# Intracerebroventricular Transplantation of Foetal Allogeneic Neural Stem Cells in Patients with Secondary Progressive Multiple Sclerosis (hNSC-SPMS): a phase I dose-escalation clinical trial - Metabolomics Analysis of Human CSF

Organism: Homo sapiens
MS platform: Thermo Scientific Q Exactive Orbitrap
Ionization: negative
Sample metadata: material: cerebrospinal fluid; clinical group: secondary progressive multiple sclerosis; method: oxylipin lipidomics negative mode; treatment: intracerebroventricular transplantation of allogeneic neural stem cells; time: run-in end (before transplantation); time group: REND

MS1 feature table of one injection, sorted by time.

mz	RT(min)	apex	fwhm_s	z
322.942	0.56	2.6e5	3	1
164.934	0.56	2.3e5	4	1
500.921	0.56	1.8e5	2	-
358.945	0.56	1.5e5	3	-
418.890	0.56	1.5e5	3	1
472.925	0.56	1.2e5	2	-
231.916	0.56	1.2e5	3	-
502.918	0.56	1.1e5	2	-
385.962	0.56	8.8e4	2	-
361.892	0.56	8.6e4	3	-
316.986	0.56	8.1e4	3	-
146.970	0.56	8.1e4	4	-
360.942	0.56	7.7e4	2	-
265.878	0.56	7.3e4	4	-
503.868	0.56	7.3e4	2	1
473.926	0.56	7.2e4	2	-
102.987	0.56	7.2e4	4	-
474.923	0.56	7.1e4	2	-
243.980	0.56	6.9e4	3	-
398.976	0.56	6.7e4	2	-
391.884	0.56	6.7e4	2	-
426.919	0.56	6.5e4	2	-
529.091	0.56	6.3e4	3	1
253.965	0.56	5.9e4	2	-
313.922	0.56	5.8e4	3	-
122.951	0.56	5.1e4	3	-
230.909	0.56	4.8e4	3	-
378.908	0.56	4.8e4	2	-
229.020	0.56	4.7e4	3	-
330.976	0.56	4.6e4	3	-
475.924	0.56	4.4e4	1	-
401.951	0.56	4.4e4	2	-
297.878	0.56	4.3e4	3	-
369.961	0.56	4.2e4	2	-
216.995	0.56	4.2e4	3	-
173.012	0.56	4.2e4	3	-
416.911	0.56	3.8e4	2	-
200.005	0.56	3.5e4	2	-
670.030	0.56	3.4e4	6	-
318.983	0.56	2.9e4	2	-
296.877	0.56	2.8e4	2	-
427.904	0.56	2.7e4	2	-
276.914	0.57	1.8e5	4	-
307.907	0.57	1.7e5	4	-
136.939	0.57	1.3e5	4	-
276.954	0.57	1.2e5	3	-
255.980	0.57	1.1e5	3	-
164.944	0.57	1.1e5	3	-
234.935	0.57	8.7e4	3	-
314.970	0.57	7.4e4	3	-
139.983	0.57	7.3e4	4	-
142.983	0.57	6.1e4	3	-
503.919	0.57	5.9e4	2	-
273.911	0.57	5.1e4	3	-
172.015	0.57	4.5e4	3	-
248.919	0.57	4.4e4	2	-
330.949	0.57	4.3e4	2	-
459.871	0.57	4.0e4	2	-
192.976	0.57	3.9e4	3	-
287.970	0.57	3.9e4	3	-
500.940	0.57	3.7e4	2	-
203.004	0.57	2.8e5	4	-
426.932	0.57	1.3e5	3	-
338.968	0.57	1.0e5	3	-
380.927	0.57	9.5e4	3	-
597.011	0.57	4.1e4	4	-
239.115	0.57	3.9e4	2	-
236.140	0.57	3.6e4	10	-
130.004	0.57	3.2e4	3	-
453.949	0.57	2.7e4	1	-
340.947	0.58	3.1e5	2	1
343.894	0.58	1.6e5	2	-
259.079	0.58	1.4e5	1	-
457.875	0.58	1.2e5	3	-
232.923	0.58	1.1e5	4	-
232.932	0.58	9.5e4	1	-
356.924	0.58	6.3e4	4	-
428.930	0.58	6.3e4	3	-
173.030	0.58	4.6e4	4	-
411.881	0.58	2.6e5	2	-
292.975	0.58	2.1e5	2	-
270.992	0.58	1.7e5	2	-
380.939	0.58	1.4e5	1	-
173.104	0.58	1.3e5	4	-
242.943	0.58	1.3e5	2	-
479.869	0.58	9.5e4	1	-
306.990	0.58	8.6e4	2	-
131.081	0.58	8.2e4	3	-
285.008	0.58	7.4e4	2	-
312.952	0.58	7.2e4	2	-
224.987	0.58	6.9e4	1	-
116.933	0.58	3.7e4	3	-
326.904	0.59	2.8e5	2	-
748.871	0.59	2.4e5	2	1
406.967	0.59	1.7e5	2	-
297.901	0.59	1.5e5	2	-
258.916	0.59	1.5e5	2	-
614.895	0.59	1.3e5	2	-
682.883	0.59	1.2e5	1	-
360.962	0.59	8.4e4	2	-
328.904	0.59	7.6e4	2	-
420.983	0.59	7.6e4	2	-
342.873	0.59	6.8e4	1	-
463.041	0.59	6.7e4	2	-
192.928	0.59	5.7e4	2	-
683.831	0.59	5.4e4	1	-
337.894	0.59	5.0e4	1	-
216.124	0.59	3.7e4	3	-
680.058	0.59	3.6e4	5	-
292.987	0.60	3.2e5	2	-
397.889	0.60	3.1e5	2	-
171.027	0.60	2.9e5	2	-
428.962	0.60	2.8e5	2	-
254.917	0.60	1.7e5	3	-
433.876	0.60	1.7e5	2	-
396.891	0.60	1.6e5	2	-
501.863	0.60	1.6e5	2	-
254.926	0.60	1.5e5	2	-
186.929	0.60	1.4e5	4	-
462.878	0.60	1.4e5	2	-
598.854	0.60	1.4e5	2	-
224.999	0.60	1.2e5	3	-
569.850	0.60	1.2e5	2	-
322.914	0.60	1.2e5	2	-
666.841	0.60	1.1e5	2	-
322.904	0.60	1.1e5	2	-
530.866	0.60	1.0e5	2	-
734.828	0.60	9.3e4	2	-
637.837	0.60	9.3e4	2	-
261.914	0.60	8.4e4	2	-
390.889	0.60	7.9e4	5	-
458.874	0.60	6.9e4	5	-
439.889	0.60	6.7e4	1	-
600.855	0.60	6.7e4	1	-
390.903	0.60	6.1e4	1	-
154.995	0.60	6.1e4	2	-
142.995	0.60	6.1e4	1	-
196.971	0.60	6.1e4	2	-
290.971	0.60	5.9e4	2	-
465.876	0.60	5.9e4	1	-
336.942	0.60	5.1e4	2	-
562.922	0.60	5.0e4	1	-
151.011	0.60	5.0e4	1	-
185.042	0.60	4.7e4	1	-
255.135	0.60	3.4e4	9	-
564.938	0.60	2.9e5	2	-
496.950	0.60	2.7e5	2	-
213.085	0.60	2.3e5	2	-
700.913	0.60	2.2e5	1	-
349.061	0.60	1.6e5	2	-
485.036	0.60	1.5e5	2	-
417.048	0.60	1.5e5	2	-
329.902	0.60	1.4e5	2	-
718.854	0.60	1.2e5	1	-
756.986	0.60	9.7e4	1	-
371.901	0.60	8.3e4	2	-
581.030	0.60	7.6e4	1	-
649.017	0.60	7.4e4	1	-
129.975	0.60	6.9e4	2	-
304.948	0.60	6.8e4	1	-
398.886	0.60	4.8e4	2	-
482.934	0.60	4.2e4	1	-
164.956	0.60	3.8e4	2	-
632.925	0.61	3.1e5	1	-
781.864	0.61	2.3e5	1	-
581.141	0.61	2.0e5	37	-
145.097	0.61	1.8e5	2	-
768.900	0.61	1.7e5	1	-
688.999	0.61	1.6e5	1	-
621.011	0.61	1.5e5	1	-
650.867	0.61	1.5e5	2	-
582.880	0.61	1.5e5	2	-
553.023	0.61	1.3e5	1	-
786.842	0.61	1.3e5	1	-
514.893	0.61	1.2e5	2	-
445.055	0.61	7.5e4	2	-
601.851	0.61	7.2e4	1	-
717.004	0.61	7.2e4	1	-
513.041	0.61	7.1e4	1	-
281.073	0.61	6.5e4	2	-
494.933	0.61	6.4e4	1	-
377.067	0.61	6.0e4	2	-
556.874	0.61	2.8e5	1	-
624.862	0.61	2.2e5	1	-
354.909	0.62	3.2e5	2	-
172.940	0.62	2.8e5	3	-
724.656	0.62	2.3e5	2	-
350.946	0.62	1.5e5	2	-
332.855	0.63	2.6e5	2	-
334.852	0.63	2.4e5	3	-
266.864	0.63	2.4e5	4	-
240.969	0.63	1.9e5	2	-
726.652	0.63	1.8e5	2	-
544.745	0.63	1.7e5	2	-
342.914	0.63	2.8e5	2	-
236.856	0.63	2.8e5	4	-
602.704	0.63	2.7e5	2	-
476.757	0.63	2.5e5	2	-
714.628	0.63	2.4e5	2	-
206.908	0.63	2.4e5	4	-
324.823	0.63	2.3e5	3	-
282.958	0.63	2.3e5	2	-
176.900	0.63	2.2e5	3	-
660.663	0.63	2.1e5	2	-
294.815	0.63	1.9e5	4	-
208.905	0.63	1.9e5	3	-
244.888	0.63	1.9e5	2	-
292.853	0.63	1.7e5	2	-
326.820	0.63	1.5e5	2	-
302.847	0.63	1.5e5	1	-
604.655	0.63	1.3e5	2	-
782.616	0.63	1.2e5	1	-
784.611	0.63	1.1e5	1	-
164.926	0.63	1.1e5	2	-
762.560	0.63	1.1e5	2	-
358.843	0.64	3.3e5	2	-
708.593	0.64	2.9e5	3	-
704.599	0.64	2.7e5	3	-
260.964	0.64	2.7e5	3	-
213.049	0.64	2.6e5	3	-
264.867	0.64	2.5e5	4	-
716.625	0.64	2.5e5	2	-
274.926	0.64	2.4e5	3	-
214.970	0.64	2.1e5	3	-
392.841	0.64	2.1e5	6	-
264.928	0.64	2.1e5	3	-
400.872	0.64	2.1e5	2	-
398.875	0.64	2.0e5	2	-
654.672	0.64	2.0e5	2	-
322.826	0.64	1.9e5	3	-
594.672	0.64	1.8e5	2	-
652.629	0.64	1.8e5	2	-
718.621	0.64	1.8e5	2	-
450.799	0.64	1.6e5	2	-
526.819	0.64	1.6e5	1	-
632.707	0.64	1.5e5	2	-
710.588	0.64	1.4e5	2	-
576.746	0.64	1.3e5	2	-
164.909	0.64	1.3e5	4	-
642.736	0.64	1.3e5	1	-
776.581	0.64	1.2e5	1	-
506.760	0.64	3.0e5	7	-
526.684	0.64	2.8e5	4	-
408.770	0.64	2.5e5	3	-
644.643	0.64	2.4e5	2	-
564.719	0.64	2.4e5	6	-
634.613	0.64	2.3e5	6	-
516.789	0.64	2.1e5	3	-
624.675	0.64	2.1e5	7	-
574.749	0.64	1.8e5	2	-
478.707	0.64	1.8e5	3	-
764.555	0.64	1.7e5	2	-
458.831	0.64	1.7e5	2	-
536.666	0.64	1.5e5	2	-
538.664	0.64	1.5e5	3	-
518.787	0.64	1.3e5	1	-
642.601	0.65	3.3e5	3	-
388.847	0.65	2.8e5	7	-
154.061	0.65	2.5e5	14	-
596.623	0.65	2.5e5	4	-
120.954	0.65	2.3e5	5	-
756.522	0.65	2.2e5	4	-
754.526	0.65	2.1e5	4	-
504.764	0.65	2.1e5	6	-
700.560	0.65	2.0e5	4	-
446.805	0.65	2.0e5	6	-
292.818	0.65	1.8e5	2	-
594.625	0.65	1.8e5	4	-
350.812	0.65	1.6e5	3	-
262.961	0.65	1.5e5	2	-
292.807	0.66	2.7e5	6	-
683.521	0.66	2.1e5	5	-
599.600	0.66	2.1e5	5	-
296.801	0.66	2.0e5	6	-
257.076	0.66	2.0e5	2	-
254.898	0.66	1.9e5	4	-
590.589	0.66	1.9e5	5	-
622.678	0.66	1.9e5	7	-
247.031	0.66	1.8e5	4	-
468.725	0.66	1.8e5	4	-
670.608	0.66	1.5e5	5	-
598.621	0.66	1.4e5	3	-
633.594	0.66	1.2e5	2	-
350.777	0.66	1.1e5	2	-
530.632	0.66	2.6e5	5	-
670.684	0.66	2.6e5	7	-
658.557	0.66	2.2e5	3	-
748.491	0.66	1.8e5	6	-
662.573	0.66	1.5e5	1	-
260.951	0.66	1.4e5	4	-
601.596	0.66	1.4e5	3	-
624.563	0.67	3.2e5	4	-
744.498	0.67	3.0e5	6	1
275.054	0.67	2.6e5	8	-
556.763	0.67	2.3e5	6	-
657.560	0.67	2.3e5	2	-
651.546	0.67	2.2e5	3	-
518.653	0.67	2.1e5	6	-
622.566	0.67	1.9e5	3	-
659.556	0.67	1.6e5	3	-
642.556	0.67	1.5e5	3	-
173.103	0.67	1.2e5	2	-
526.637	0.67	3.1e5	5	-
595.584	0.67	3.1e5	5	-
625.562	0.67	3.0e5	4	-
681.525	0.67	2.8e5	2	1
741.481	0.67	2.4e5	3	-
644.554	0.67	2.2e5	5	-
472.674	0.67	2.2e5	5	-
252.901	0.67	2.1e5	4	-
593.587	0.67	1.9e5	4	-
108.901	0.67	1.9e5	4	-
498.805	0.67	1.8e5	6	-
400.738	0.67	1.7e5	5	-
692.528	0.67	1.7e5	5	-
712.500	0.67	1.6e5	2	-
244.869	0.67	1.4e5	2	-
698.474	0.67	1.3e5	3	-
653.543	0.68	3.3e5	4	-
647.129	0.68	2.8e5	7	-
638.519	0.68	2.7e5	4	-
492.814	0.68	2.6e5	6	-
596.582	0.68	2.6e5	4	-
634.570	0.68	2.2e5	5	-
112.922	0.68	2.2e5	5	-
690.486	0.68	2.1e5	4	-
655.516	0.68	2.1e5	4	-
380.891	0.68	2.1e5	7	-
254.838	0.68	2.1e5	6	-
412.718	0.68	1.6e5	2	-
730.640	0.68	1.5e5	7	-
194.972	0.68	2.9e5	5	-
594.585	0.68	2.9e5	5	-
624.584	0.68	2.8e5	6	-
582.557	0.68	2.7e5	4	-
134.882	0.68	2.6e5	4	-
732.559	0.68	2.2e5	6	-
164.835	0.68	2.1e5	3	-
187.037	0.68	2.0e5	6	-
185.981	0.68	1.8e5	6	-
398.695	0.68	1.8e5	3	-
645.533	0.68	1.6e5	5	-
244.809	0.68	1.6e5	3	-
242.979	0.68	1.3e5	2	-
654.517	0.68	1.2e5	2	-
302.768	0.68	1.2e5	2	-
256.835	0.69	2.6e5	6	-
269.261	0.69	2.3e5	3	-
501.087	0.69	2.0e5	11	-
410.721	0.69	1.8e5	4	-
312.797	0.69	1.5e5	4	-
524.641	0.69	1.4e5	2	-
224.819	0.69	1.3e5	3	-
702.511	0.69	1.2e5	4	-
522.601	0.69	3.3e5	4	-
246.806	0.69	3.2e5	4	-
572.572	0.69	2.9e5	4	-
672.515	0.69	2.9e5	4	-
304.765	0.69	2.7e5	4	-
767.439	0.69	2.7e5	4	1
514.613	0.69	2.6e5	4	-
340.737	0.69	2.3e5	4	-
629.533	0.69	2.1e5	4	-
316.791	0.69	1.9e5	5	-
626.560	0.69	1.8e5	4	-
597.558	0.69	1.8e5	4	-
745.450	0.69	1.8e5	2	-
346.728	0.69	1.7e5	3	-
258.833	0.69	1.6e5	6	-
750.441	0.69	1.5e5	5	-
774.430	0.69	1.5e5	3	-
648.129	0.69	1.4e5	6	-
786.602	0.69	1.3e5	5	-
612.650	0.70	3.3e5	5	-
612.725	0.70	3.1e5	6	-
110.925	0.70	3.0e5	5	-
464.642	0.70	3.0e5	4	-
628.537	0.70	2.9e5	4	-
764.444	0.70	2.9e5	5	-
456.654	0.70	2.8e5	4	-
510.622	0.70	2.8e5	4	-
708.483	0.70	2.7e5	6	-
763.447	0.70	2.7e5	4	-
587.574	0.70	2.5e5	4	-
404.687	0.70	2.3e5	4	-
215.362	0.70	2.3e5	5	-
674.601	0.70	2.2e5	6	-
658.511	0.70	2.2e5	3	1
248.803	0.70	2.2e5	4	-
306.763	0.70	2.1e5	3	-
705.489	0.70	2.1e5	5	-
593.565	0.70	2.1e5	6	-
742.453	0.70	2.1e5	6	-
624.737	0.70	2.0e5	5	-
614.722	0.70	2.0e5	7	-
733.469	0.70	1.9e5	3	-
219.034	0.70	1.8e5	7	-
466.682	0.70	1.8e5	4	-
392.707	0.70	1.7e5	4	-
752.438	0.70	1.7e5	3	-
